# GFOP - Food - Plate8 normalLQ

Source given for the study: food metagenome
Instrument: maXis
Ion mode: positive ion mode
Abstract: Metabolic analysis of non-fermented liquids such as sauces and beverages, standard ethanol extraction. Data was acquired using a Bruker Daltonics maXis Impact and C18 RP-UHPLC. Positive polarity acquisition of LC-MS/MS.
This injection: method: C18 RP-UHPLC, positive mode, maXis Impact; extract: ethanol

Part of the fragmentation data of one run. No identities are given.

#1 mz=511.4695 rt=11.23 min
MZ = 508.590, intensity = 100
MZ = 509.594, intensity = 72
MZ = 144.082, intensity = 13
MZ = 240.270, intensity = 9
MZ = 282.286, intensity = 4
MZ = 200.241, intensity = 4

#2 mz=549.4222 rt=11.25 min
MZ = 549.421, intensity = 100
MZ = 200.240, intensity = 15
MZ = 365.108, intensity = 15
MZ = 411.353, intensity = 13
MZ = 271.196, intensity = 11
MZ = 439.385, intensity = 10
MZ = 355.291, intensity = 10
MZ = 412.364, intensity = 8
MZ = 293.174, intensity = 7
MZ = 366.419, intensity = 7
MZ = 433.330, intensity = 7
MZ = 461.364, intensity = 6
MZ = 203.055, intensity = 6
MZ = 299.225, intensity = 6

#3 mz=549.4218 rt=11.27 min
MZ = 549.422, intensity = 100
MZ = 439.385, intensity = 16
MZ = 355.286, intensity = 11
MZ = 299.226, intensity = 11
MZ = 461.368, intensity = 10
MZ = 365.110, intensity = 8
MZ = 321.208, intensity = 7
MZ = 440.392, intensity = 6
MZ = 212.241, intensity = 6
MZ = 200.242, intensity = 5
MZ = 271.191, intensity = 4
MZ = 300.228, intensity = 4
MZ = 211.212, intensity = 4
MZ = 155.144, intensity = 3

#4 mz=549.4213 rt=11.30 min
MZ = 549.419, intensity = 100
MZ = 439.387, intensity = 21
MZ = 271.196, intensity = 17
MZ = 200.242, intensity = 10
MZ = 383.325, intensity = 9
MZ = 440.383, intensity = 8
MZ = 299.229, intensity = 6
MZ = 193.016, intensity = 6
MZ = 461.371, intensity = 6
MZ = 365.115, intensity = 6
MZ = 305.141, intensity = 5
MZ = 405.303, intensity = 5
MZ = 127.112, intensity = 5
MZ = 293.180, intensity = 5

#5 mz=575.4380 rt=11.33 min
MZ = 575.437, intensity = 100
MZ = 465.402, intensity = 19
MZ = 271.195, intensity = 12
MZ = 466.409, intensity = 7
MZ = 214.256, intensity = 7
MZ = 293.176, intensity = 7
MZ = 272.194, intensity = 5
MZ = 200.239, intensity = 5
MZ = 409.335, intensity = 5
MZ = 109.103, intensity = 4
MZ = 127.113, intensity = 4
MZ = 431.327, intensity = 3
MZ = 365.103, intensity = 3

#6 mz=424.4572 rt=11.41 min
MZ = 424.457, intensity = 100
MZ = 365.111, intensity = 51
MZ = 203.055, intensity = 13
MZ = 200.202, intensity = 10
MZ = 366.115, intensity = 7
MZ = 228.236, intensity = 6
MZ = 256.266, intensity = 5
MZ = 200.237, intensity = 2
MZ = 367.120, intensity = 2

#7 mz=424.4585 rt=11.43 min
MZ = 424.458, intensity = 100
MZ = 365.110, intensity = 48
MZ = 200.204, intensity = 11
MZ = 203.056, intensity = 11
MZ = 366.110, intensity = 9
MZ = 172.173, intensity = 8
MZ = 256.268, intensity = 5
MZ = 185.043, intensity = 5
MZ = 201.207, intensity = 3
MZ = 228.239, intensity = 2

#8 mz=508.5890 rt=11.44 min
MZ = 508.589, intensity = 100
MZ = 240.276, intensity = 11
MZ = 200.242, intensity = 5
MZ = 365.109, intensity = 4
MZ = 506.571, intensity = 4
MZ = 505.344, intensity = 3

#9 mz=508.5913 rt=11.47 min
MZ = 508.589, intensity = 100
MZ = 200.239, intensity = 8
MZ = 365.115, intensity = 6
MZ = 506.570, intensity = 5
MZ = 240.273, intensity = 4
MZ = 214.258, intensity = 3
MZ = 203.054, intensity = 3

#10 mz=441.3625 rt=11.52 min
MZ = 441.363, intensity = 100
MZ = 200.243, intensity = 7
MZ = 279.002, intensity = 5

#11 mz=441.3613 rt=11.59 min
MZ = 441.364, intensity = 100
MZ = 201.244, intensity = 3
MZ = 203.056, intensity = 3

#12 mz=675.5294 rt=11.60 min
MZ = 675.530, intensity = 100
MZ = 321.245, intensity = 15
MZ = 587.475, intensity = 10
MZ = 293.213, intensity = 7
MZ = 365.113, intensity = 7
MZ = 355.288, intensity = 6
MZ = 200.242, intensity = 5
MZ = 447.315, intensity = 4
MZ = 448.321, intensity = 3
MZ = 673.526, intensity = 3
MZ = 322.249, intensity = 3
MZ = 565.494, intensity = 3
MZ = 214.256, intensity = 3
MZ = 377.269, intensity = 2
